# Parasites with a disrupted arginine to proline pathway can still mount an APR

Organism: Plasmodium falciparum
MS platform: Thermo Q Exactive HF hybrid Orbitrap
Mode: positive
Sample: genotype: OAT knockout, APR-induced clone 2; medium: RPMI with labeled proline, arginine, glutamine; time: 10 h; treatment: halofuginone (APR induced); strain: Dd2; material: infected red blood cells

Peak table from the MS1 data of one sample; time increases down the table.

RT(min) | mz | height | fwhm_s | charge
1.32 | 145.170 | 6.1e5 | 1 | -
1.32 | 153.077 | 5.9e5 | 6 | -
1.33 | 201.233 | 3.8e6 | 2 | -
1.33 | 195.088 | 2.1e6 | 2 | -
1.33 | 186.222 | 1.0e6 | 2 | -
1.33 | 158.027 | 8.6e5 | 1 | -
1.33 | 118.065 | 4.6e5 | 4 | -
1.34 | 100.076 | 3.1e6 | 3 | -
1.34 | 75.100 | 3.8e5 | 2 | -
1.35 | 145.170 | 5.0e5 | 2 | -
1.35 | 173.201 | 4.1e5 | 1 | -
1.35 | 201.233 | 3.3e6 | 7 | -
1.35 | 128.143 | 1.4e6 | 4 | -
1.35 | 186.222 | 1.1e6 | 2 | -
1.36 | 158.027 | 9.2e5 | 2 | -
1.37 | 153.077 | 6.3e5 | 4 | -
1.38 | 118.065 | 4.2e5 | 1 | -
1.38 | 141.000 | 3.7e5 | 4 | -
1.38 | 158.027 | 1.0e6 | 2 | -
1.39 | 195.088 | 2.1e6 | 3 | -
1.40 | 265.003 | 2.4e6 | 3 | 1
1.40 | 186.222 | 1.0e6 | 4 | -
1.40 | 100.112 | 6.7e5 | 3 | -
1.40 | 118.065 | 4.4e5 | 2 | -
1.42 | 100.076 | 3.2e6 | 3 | -
1.43 | 196.170 | 3.3e6 | 7 | -
1.43 | 195.088 | 2.1e6 | 4 | -
1.43 | 125.090 | 1.5e6 | 8 | -
1.44 | 128.144 | 1.1e6 | 3 | -
1.45 | 158.027 | 9.1e5 | 3 | -
1.45 | 197.173 | 4.4e5 | 9 | 1
1.46 | 153.077 | 7.1e5 | 7 | -
1.47 | 118.065 | 4.5e5 | 6 | -
1.49 | 100.076 | 3.2e6 | 2 | 1
1.49 | 195.088 | 2.1e6 | 3 | 1
1.50 | 194.154 | 3.7e5 | 1 | -
1.50 | 118.065 | 4.7e5 | 2 | -
1.51 | 196.170 | 3.3e6 | 9 | -
1.51 | 186.222 | 1.1e6 | 2 | -
1.51 | 128.144 | 9.6e5 | 8 | -
1.52 | 171.185 | 8.1e5 | 2 | -
1.52 | 153.077 | 6.9e5 | 1 | -
1.52 | 100.076 | 3.2e6 | 2 | -
1.53 | 141.000 | 3.8e5 | 6 | -
1.54 | 74.096 | 3.5e6 | 3 | -
1.54 | 100.112 | 4.5e5 | 5 | -
1.55 | 186.222 | 1.1e6 | 3 | -
1.55 | 153.077 | 6.6e5 | 10 | -
1.56 | 74.096 | 3.4e6 | 3 | -
1.57 | 100.076 | 3.0e6 | 6 | -
1.57 | 141.000 | 3.8e5 | 1 | -
1.57 | 158.027 | 1.0e6 | 7 | -
1.59 | 201.233 | 1.7e6 | 2 | -
1.59 | 186.222 | 1.0e6 | 2 | -
1.59 | 197.173 | 4.3e5 | 7 | 1
1.59 | 74.096 | 2.3e6 | 1 | -
1.61 | 158.027 | 9.6e5 | 2 | -
1.61 | 141.000 | 3.6e5 | 3 | -
1.62 | 186.222 | 8.8e5 | 1 | -
1.63 | 158.027 | 9.0e5 | 7 | -
1.64 | 100.076 | 2.5e6 | 1 | -
1.64 | 766.654 | 4.3e5 | 5 | -
1.65 | 195.088 | 1.3e6 | 3 | -
1.65 | 128.144 | 5.8e5 | 11 | -
1.66 | 102.128 | 2.8e6 | 5 | -
1.67 | 636.556 | 2.0e6 | 4 | 1
1.67 | 660.556 | 1.3e6 | 4 | 1
1.67 | 684.202 | 9.1e5 | 4 | 1
1.67 | 662.572 | 6.4e5 | 3 | 1
1.67 | 686.571 | 6.2e5 | 4 | 1
1.67 | 686.555 | 4.2e5 | 4 | 1
1.67 | 341.304 | 4.0e5 | 6 | 1
1.68 | 638.572 | 2.0e6 | 2 | 1
1.68 | 610.183 | 1.6e6 | 4 | 1
1.68 | 634.540 | 1.4e6 | 4 | 1
1.68 | 663.453 | 8.9e5 | 3 | 1
1.68 | 612.556 | 8.2e5 | 2 | 1
1.68 | 610.540 | 6.5e5 | 4 | -
1.68 | 640.588 | 6.1e5 | 2 | 1
1.69 | 339.289 | 1.6e6 | 4 | 1
1.69 | 658.540 | 8.2e5 | 4 | -
1.69 | 337.273 | 3.8e5 | 5 | -
1.69 | 632.524 | 4.6e5 | 4 | 1
1.70 | 536.166 | 1.2e6 | 4 | 1
1.70 | 149.023 | 4.9e5 | 1 | -
1.71 | 100.076 | 2.4e6 | 2 | -
1.71 | 198.185 | 3.4e6 | 2 | -
1.71 | 196.170 | 2.6e6 | 1 | -
1.71 | 149.023 | 1.0e6 | 1 | -
1.72 | 447.347 | 5.4e5 | 5 | 1
1.72 | 72.703 | 4.8e5 | 4 | -
1.72 | 70.810 | 4.5e5 | 5 | -
1.73 | 72.702 | 7.2e5 | 4 | -
1.73 | 198.185 | 3.5e6 | 2 | -
1.73 | 196.170 | 2.7e6 | 3 | -
1.74 | 409.183 | 6.9e5 | 5 | 1
1.74 | 371.315 | 7.3e5 | 4 | 1
1.74 | 363.252 | 5.5e5 | 4 | 1
1.74 | 159.065 | 4.1e5 | 5 | 1
1.74 | 684.368 | 3.8e5 | 6 | -
1.75 | 546.400 | 5.8e5 | 4 | 1
1.76 | 403.232 | 3.6e5 | 5 | 1
1.76 | 403.305 | 3.6e5 | 5 | 1
1.77 | 149.023 | 2.2e6 | 8 | -
1.77 | 383.330 | 1.1e6 | 8 | 1
1.77 | 528.426 | 1.9e6 | 7 | -
1.77 | 171.138 | 1.1e6 | 5 | 1
1.77 | 530.442 | 7.4e5 | 7 | 1
1.77 | 526.411 | 5.9e5 | 7 | 1
1.77 | 556.457 | 4.0e5 | 6 | 1
1.79 | 251.047 | 5.4e5 | 5 | 1
1.80 | 329.153 | 4.3e5 | 4 | 1
1.80 | 425.305 | 4.0e5 | 4 | 1
1.80 | 198.185 | 3.6e6 | 9 | -
1.80 | 172.115 | 1.6e6 | 7 | -
1.80 | 163.075 | 1.5e6 | 4 | 1
1.80 | 343.153 | 4.9e5 | 4 | -
1.80 | 279.159 | 4.7e5 | 5 | 1
1.80 | 503.414 | 3.9e5 | 7 | 1
1.81 | 321.166 | 4.0e5 | 4 | 1
1.81 | 116.053 | 4.1e5 | 6 | -
1.82 | 531.408 | 2.0e6 | 4 | 1
1.82 | 529.429 | 6.5e5 | 7 | -
1.82 | 683.608 | 4.7e5 | 8 | 1
1.82 | 713.655 | 3.7e5 | 4 | 1
1.82 | 502.410 | 1.3e6 | 6 | -
1.82 | 512.301 | 1.3e6 | 4 | 1
1.82 | 229.143 | 8.4e5 | 6 | 1
1.82 | 546.285 | 7.9e5 | 4 | 1
1.82 | 493.389 | 4.6e5 | 4 | 1
1.82 | 149.060 | 4.2e5 | 6 | -
1.82 | 478.316 | 3.9e5 | 4 | 1
1.82 | 514.410 | 3.7e5 | 6 | 1
1.82 | 467.373 | 3.7e5 | 4 | 1
1.83 | 447.383 | 8.8e5 | 4 | 1
1.84 | 657.592 | 1.9e6 | 4 | 1
1.84 | 730.681 | 1.1e6 | 4 | 1
1.84 | 638.572 | 9.8e5 | 3 | 1
1.84 | 612.556 | 7.3e5 | 3 | 1
1.84 | 636.556 | 6.5e5 | 4 | 1
1.84 | 634.540 | 4.4e5 | 4 | -
1.84 | 707.605 | 4.2e5 | 2 | 1
1.84 | 610.540 | 4.1e5 | 4 | 1
1.84 | 640.588 | 3.9e5 | 3 | 1
1.85 | 270.279 | 9.5e5 | 4 | -
1.85 | 149.096 | 8.4e5 | 9 | -
1.85 | 313.273 | 7.5e5 | 4 | 1
1.85 | 448.305 | 4.8e5 | 4 | 1
1.85 | 438.227 | 4.1e5 | 4 | 1
1.85 | 250.988 | 1.9e6 | 5 | -
1.86 | 223.988 | 1.4e6 | 4 | 1
1.86 | 421.317 | 6.0e5 | 4 | 1
1.86 | 729.650 | 4.5e5 | 4 | 1
1.87 | 393.286 | 1.5e6 | 5 | 1
1.87 | 376.259 | 5.6e5 | 5 | 1
1.88 | 277.128 | 3.1e6 | 4 | 1
1.88 | 522.238 | 1.0e6 | 4 | 1
1.88 | 699.603 | 4.6e5 | 6 | 1
1.89 | 449.149 | 1.8e6 | 4 | 1
1.89 | 203.092 | 1.0e6 | 4 | -
1.89 | 157.050 | 9.6e5 | 4 | 1
1.89 | 294.154 | 4.3e5 | 4 | -
1.89 | 723.600 | 6.4e5 | 2 | 1
1.90 | 77.956 | 9.5e5 | 4 | -
1.90 | 650.644 | 6.5e5 | 3 | 1
1.90 | 746.677 | 1.3e6 | 4 | 1
1.90 | 78.068 | 4.6e5 | 3 | -
1.91 | 646.613 | 2.1e6 | 4 | 1
1.91 | 630.618 | 1.6e6 | 3 | 1
1.91 | 98.984 | 1.5e6 | 5 | -
1.91 | 211.109 | 8.3e5 | 4 | 1
1.91 | 628.602 | 7.6e5 | 4 | 1
1.91 | 77.957 | 6.0e5 | 2 | -
1.91 | 329.149 | 5.2e5 | 5 | 1
1.91 | 284.294 | 4.5e5 | 5 | -
1.91 | 622.613 | 4.1e5 | 3 | 1
1.91 | 419.181 | 3.8e5 | 5 | 1
1.92 | 198.185 | 3.4e6 | 2 | -
1.92 | 156.138 | 6.3e5 | 4 | -
1.92 | 174.149 | 4.3e5 | 4 | -
1.92 | 155.047 | 3.9e5 | 3 | -
1.92 | 620.597 | 4.0e5 | 3 | 1
1.94 | 210.113 | 4.3e5 | 3 | -
1.94 | 178.086 | 4.2e5 | 3 | -
1.94 | 274.084 | 3.9e5 | 3 | -
1.95 | 119.086 | 9.8e5 | 1 | -
1.95 | 401.341 | 7.8e5 | 3 | 1
1.95 | 417.336 | 4.4e5 | 3 | 1
1.95 | 566.550 | 5.4e5 | 2 | 1
1.95 | 568.566 | 5.2e5 | 2 | 1
1.96 | 538.519 | 2.7e6 | 3 | 1
1.96 | 100.076 | 2.7e6 | 15 | -
1.96 | 135.080 | 1.8e6 | 1 | -
1.96 | 195.088 | 1.4e6 | 8 | -
1.96 | 269.128 | 8.4e5 | 8 | 1
1.96 | 123.081 | 7.1e5 | 6 | -
1.96 | 375.154 | 5.7e5 | 3 | 1
1.96 | 493.218 | 5.1e5 | 3 | 1
1.96 | 133.065 | 3.7e5 | 2 | -
1.96 | 520.509 | 1.5e6 | 3 | 1
